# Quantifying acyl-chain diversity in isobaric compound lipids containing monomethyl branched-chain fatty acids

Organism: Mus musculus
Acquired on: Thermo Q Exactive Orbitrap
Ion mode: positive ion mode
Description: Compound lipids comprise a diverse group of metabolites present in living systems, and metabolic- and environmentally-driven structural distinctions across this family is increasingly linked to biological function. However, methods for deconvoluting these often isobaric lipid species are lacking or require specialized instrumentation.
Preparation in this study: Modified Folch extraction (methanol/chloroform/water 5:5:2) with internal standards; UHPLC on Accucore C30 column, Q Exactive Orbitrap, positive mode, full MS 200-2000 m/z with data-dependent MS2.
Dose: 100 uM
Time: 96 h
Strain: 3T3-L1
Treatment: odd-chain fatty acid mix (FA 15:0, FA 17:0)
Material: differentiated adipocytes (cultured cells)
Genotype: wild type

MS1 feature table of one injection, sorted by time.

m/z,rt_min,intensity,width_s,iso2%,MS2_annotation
413.2657,1.03,5.8e6,4,-,
822.7530,1.10,1.2e7,6,-,TG 48:1; C51H96O6 [M+NH4]+
820.7382,1.10,1.1e7,6,-,TG 48:2; C51H94O6 [M+NH4]+
822.7529,1.12,1.1e7,3,-,TG 48:1; C51H96O6 [M+NH4]+
820.7384,1.12,1.1e7,3,-,TG 48:2; C51H94O6 [M+NH4]+
846.7544,1.12,5.2e6,3,-,TG 50:3; C53H96O6 [M+NH4]+
822.7522,1.30,1.1e7,1,-,TG 48:1; C51H96O6 [M+NH4]+
820.7382,1.30,1.1e7,1,-,TG 48:2; C51H94O6 [M+NH4]+
848.7683,1.30,1.0e7,1,-,TG 50:2; C53H98O6 [M+NH4]+
850.7821,1.30,7.1e6,1,22,
846.7536,1.30,5.2e6,1,-,
685.1451,2.67,4.5e6,7,-,
748.5207,2.69,5.4e6,6,-,
821.5690,2.69,4.7e6,6,-,
602.4258,2.69,4.5e6,8,-,
670.4684,2.69,4.3e6,6,-,
704.4936,2.70,6.4e6,9,-,
660.4666,2.70,5.8e6,9,-,
777.5422,2.70,5.4e6,6,-,
626.4412,2.70,5.0e6,5,-,
675.1392,2.70,4.7e6,5,-,
573.4063,2.70,4.7e6,6,-,
709.1619,2.70,4.5e6,5,-,
694.4861,2.70,4.5e6,6,-,
641.1165,2.70,4.5e6,5,-,
426.4661,2.75,1.8e7,6,5,C28H60NO+
359.2030,2.75,1.1e7,16,-,C14H27N6O5+
733.5164,2.75,6.5e6,7,-,
762.5364,2.75,4.8e6,7,-,
689.4905,2.79,5.1e6,8,-,
283.1507,2.80,4.7e6,16,-,
500.3785,2.86,6.3e6,15,4,
279.0929,2.88,5.0e7,15,2,
380.2131,2.88,7.7e6,15,4,
366.1975,2.88,5.5e6,14,-,
558.4208,2.88,5.0e6,13,6,C27H56O10 [M+NH4]+
820.7379,2.90,4.6e6,7,-,
361.3129,8.76,4.5e6,36,-,
316.2551,8.76,6.3e6,35,-,
337.2339,8.78,6.3e6,34,3,
315.2522,8.79,3.1e7,36,-,Dibutyl sebacate; C18H34O4 [M+H]+
360.3098,8.79,2.0e7,37,-,
259.1897,8.79,6.0e6,36,-,
358.3672,9.31,4.7e6,47,-,C22H48NO2+
354.4086,10.41,7.6e6,46,-,C24H52N+
410.4713,11.21,2.5e7,27,4,C28H60N+
803.5416,14.56,6.1e6,16,16,
436.3411,14.56,3.1e7,31,-,
820.7367,14.71,8.4e6,1,-,
822.7516,14.71,7.3e6,1,-,
848.7674,14.71,6.5e6,1,-,
822.7522,14.78,4.8e6,1,-,TG 48:1; C51H96O6 [M+NH4]+
820.7372,14.78,4.6e6,1,-,
848.7679,14.78,4.4e6,1,-,
803.5420,15.40,6.7e6,90,-,
414.2686,15.46,6.5e6,177,-,
391.2836,15.51,5.6e7,192,-,
392.2863,15.56,1.5e7,187,-,
279.1586,15.56,7.2e6,187,-,
413.2654,15.58,2.4e7,172,-,
822.7525,15.91,5.7e6,1,-,TG 48:1; C51H96O6 [M+NH4]+
820.7373,15.91,5.1e6,1,-,C51H94O6 [M+NH4]+
848.7684,15.91,5.0e6,1,-,
822.7525,16.08,5.4e6,2,-,TG 48:1; C51H96O6 [M+NH4]+
848.7685,16.08,4.8e6,2,-,
820.7376,16.08,4.6e6,2,-,TG 48:2; C51H94O6 [M+NH4]+
822.7526,16.25,7.1e6,2,-,TG 48:1; C51H96O6 [M+NH4]+
848.7684,16.25,5.9e6,2,-,
820.7377,16.25,5.6e6,2,-,
822.7525,16.40,6.4e6,2,-,
848.7685,16.40,5.7e6,2,-,C53H98O6 [M+NH4]+
820.7375,16.40,5.3e6,2,-,TG 48:2; C51H94O6 [M+NH4]+
822.7523,16.45,9.5e6,2,-,TG 48:1; C51H96O6 [M+NH4]+
848.7683,16.45,8.7e6,2,-,C53H98O6 [M+NH4]+
820.7375,16.45,8.1e6,2,-,TG 48:2; C51H94O6 [M+NH4]+
850.7827,16.45,6.6e6,2,24,
464.3726,16.67,4.8e6,194,-,C28H50NO4+
478.3883,16.69,4.9e6,243,-,C29H52NO4+
822.7529,16.98,4.4e6,2,-,TG 48:1; C51H96O6 [M+NH4]+
675.5426,18.02,5.8e6,8,11,SM 32:1;O2; C37H75N2O6P [M+H]+
766.5371,18.08,5.9e6,8,13,
704.5214,18.14,2.9e7,8,10,C38H75NO8P+
726.5033,18.14,4.7e6,7,11,C38H74NNaO8P+
723.5403,18.19,5.8e6,6,11,C39H77N2NaO6P+
701.5581,18.20,2.4e7,7,11,SM 34:2;O2; C39H77N2O6P [M+H]+
754.5337,18.22,4.6e6,7,12,
730.5370,18.26,2.2e8,7,11,C40H77NO8P+
752.5182,18.26,1.9e7,9,-,C40H76NNaO8P+
780.5523,18.32,1.8e7,7,13,C44H78NO8P [M+H]+
792.5524,18.49,6.1e6,7,13,C45H79NO8P+
756.5524,18.50,2.4e7,10,12,
688.4904,18.54,3.1e7,7,10,
692.5211,18.56,3.7e7,7,10,C37H75NO8P+
689.5580,18.60,3.7e7,7,10,
738.5054,18.60,1.2e7,8,-,C41H73NO8P+
711.5399,18.60,4.7e6,7,10,
780.5523,18.61,4.1e7,7,-,C44H78NO8P [M+H]+
806.5677,18.64,8.8e6,9,-,C46H81NO8P+
740.5184,18.67,1.6e7,8,10,
718.5372,18.68,3.2e8,8,11,
1436.0675,18.68,7.8e6,6,36,
768.5520,18.74,3.3e7,7,12,
466.5338,18.76,6.4e6,7,5,C32H68N+
744.5527,18.77,1.9e8,8,12,C41H78NO8P [M+H]+
766.5340,18.77,1.2e7,9,-,C41H78NO8P [M+Na]+
715.5742,18.77,7.6e6,8,11,SM 35:2;O2; C40H79N2O6P [M+H]+
794.5680,18.81,1.1e7,7,14,C45H81NO8P+
738.5062,18.88,8.7e6,7,-,C41H73NO8P+
413.2654,18.88,7.0e6,16,-,
764.5215,18.91,4.6e6,9,-,C43H75NO8P+
676.4901,18.96,5.6e6,7,9,C36H71NO8P+
806.5682,18.99,3.7e7,7,17,C46H81NO8P+
770.5679,18.99,1.4e7,16,13,C43H80NO8P [M+H]+
756.5525,19.01,2.0e7,9,-,
832.5837,19.01,7.9e6,8,16,C48H82NO8P [M+H]+
702.5064,19.03,2.3e7,7,10,C38H73NO8P+
728.5185,19.06,7.4e6,6,-,
706.5369,19.07,1.8e8,6,10,C38H77NO8P+
764.5571,19.07,1.5e7,6,12,PC O-36:6; C44H78NO7P [M+H]+
752.5211,19.07,5.8e6,6,-,C42H75NO8P+
725.5555,19.09,9.2e6,6,10,
703.5740,19.12,2.6e8,7,10,
794.5677,19.12,2.0e7,7,-,C45H80NO8P [M+H]+
1435.1202,19.13,1.1e7,5,34,
754.5342,19.14,9.8e6,16,-,
1464.0982,19.16,3.7e7,6,46,
732.5528,19.17,1.0e9,8,12,
1490.1143,19.20,1.9e7,8,52,
1514.1135,19.20,5.4e6,7,-,
758.5680,19.23,4.6e8,8,12,PC 34:2; C42H80NO8P [M+H]+
782.5677,19.23,1.3e8,7,-,
808.5835,19.24,5.3e7,7,14,
764.5204,19.24,1.8e7,6,16,C43H75NO8P+
1516.1278,19.24,8.9e6,7,34,
734.5114,19.24,5.5e6,6,17,
1540.1297,19.24,5.4e6,6,48,
790.5367,19.26,7.8e6,7,16,C45H77NO8P+
780.5499,19.26,6.6e6,15,-,C42H80NO8P [M+Na]+
729.5900,19.30,1.3e7,8,10,SM 36:2;O2; C41H81N2O6P [M+H]+
704.5567,19.33,8.7e6,7,10,PC O-31:1; C39H78NO7P [M+H]+
754.5737,19.35,4.9e6,7,13,
722.5112,19.36,2.4e7,7,14,C41H73NO7P+
752.5218,19.37,9.6e6,7,-,C42H75NO8P+
748.5268,19.39,1.2e7,8,13,C43H75NO7P+
784.5836,19.42,5.3e7,9,13,
790.5726,19.42,1.3e7,7,11,PC O-38:7; C46H80NO7P [M+H]+
700.5712,19.42,8.7e6,6,11,HexCer 34:1;O2; C40H77NO8 [M+H]+
682.5606,19.42,5.0e6,6,12,
690.5060,19.43,4.8e7,7,10,
770.5680,19.45,4.2e7,8,-,C43H81NO8P+
820.5838,19.45,1.9e7,6,16,C47H83NO8P+
436.3413,19.45,9.4e6,18,5,
716.5218,19.49,4.9e7,8,11,PE 34:2; C39H74NO8P [M+H]+
705.5897,19.49,3.8e7,6,10,SM 34:0;O2; C39H81N2O6P [M+H]+
740.5218,19.49,3.1e7,7,-,C41H75NO8P+
796.5835,19.49,1.2e7,8,14,C45H83NO8P+
710.5112,19.49,1.2e7,7,9,C40H73NO7P+
766.5370,19.50,2.8e7,7,-,C43H77NO8P+
720.5528,19.53,2.7e8,7,11,C39H79NO8P+
736.5267,19.53,5.9e6,7,-,PC O-34:6; C42H74NO7P [M+H]+
1440.0988,19.53,4.7e6,5,35,
1466.1142,19.56,7.8e6,6,46,
690.5421,19.56,6.7e6,6,-,PC O-30:1; C38H76NO7P [M+H]+
753.6114,19.56,6.3e6,6,12,
808.5836,19.57,3.7e7,6,-,
627.5338,19.57,1.1e7,7,10,
717.5897,19.60,4.3e7,6,12,SM 35:1;O2; C40H81N2O6P [M+H]+
577.5180,19.60,8.2e6,6,8,C37H69O4+
746.5687,19.62,8.6e8,8,12,
1492.1304,19.62,2.7e7,7,46,
1518.1464,19.63,9.8e6,8,49,
772.5836,19.66,1.8e8,9,13,C43H82NO8P [M+H]+
766.5731,19.66,4.1e7,7,-,PC O-36:5; C44H80NO7P [M+H]+
716.5577,19.66,3.9e7,9,-,PC O-32:2; C40H78NO7P [M+H]+
796.5836,19.67,6.8e7,7,-,C45H83NO8P+
792.5887,19.69,2.1e7,8,-,C46H83NO7P+
748.5268,19.70,3.3e7,9,13,
778.5366,19.70,1.1e7,8,16,
692.5579,19.70,8.9e6,7,12,PC O-30:0; C38H78NO7P [M+H]+
822.5993,19.72,1.2e7,9,14,C47H85NO8P+
436.3415,19.75,9.7e6,16,4,
774.5421,19.76,1.5e7,9,-,C45H77NO7P+
698.5111,19.76,7.9e6,8,-,C39H73NO7P+
478.3885,19.76,4.4e6,9,6,
615.5340,19.77,6.6e6,5,10,
718.5735,19.79,4.2e7,6,11,PC O-32:1; C40H80NO7P [M+H]+
744.5882,19.80,1.4e7,7,-,
742.5381,19.80,6.4e6,8,-,
766.5374,19.82,5.5e7,6,23,C43H77NO8P+
768.5889,19.82,2.5e7,7,12,
794.6045,19.82,2.1e7,6,9,C46H84NO7P [M+H]+
742.5739,19.82,1.8e7,7,-,PC O-34:3; C42H80NO7P [M+H]+
794.5658,19.82,7.9e6,6,-,
663.4530,19.86,2.1e8,7,11,
708.5110,19.86,2.4e7,7,12,
722.5275,19.86,6.6e6,7,-,
764.5733,19.87,1.6e8,7,-,
784.5838,19.87,1.6e8,7,-,
750.5567,19.87,1.3e8,7,15,
704.5218,19.87,1.0e8,6,10,PE 33:1; C38H74NO8P [M+H]+
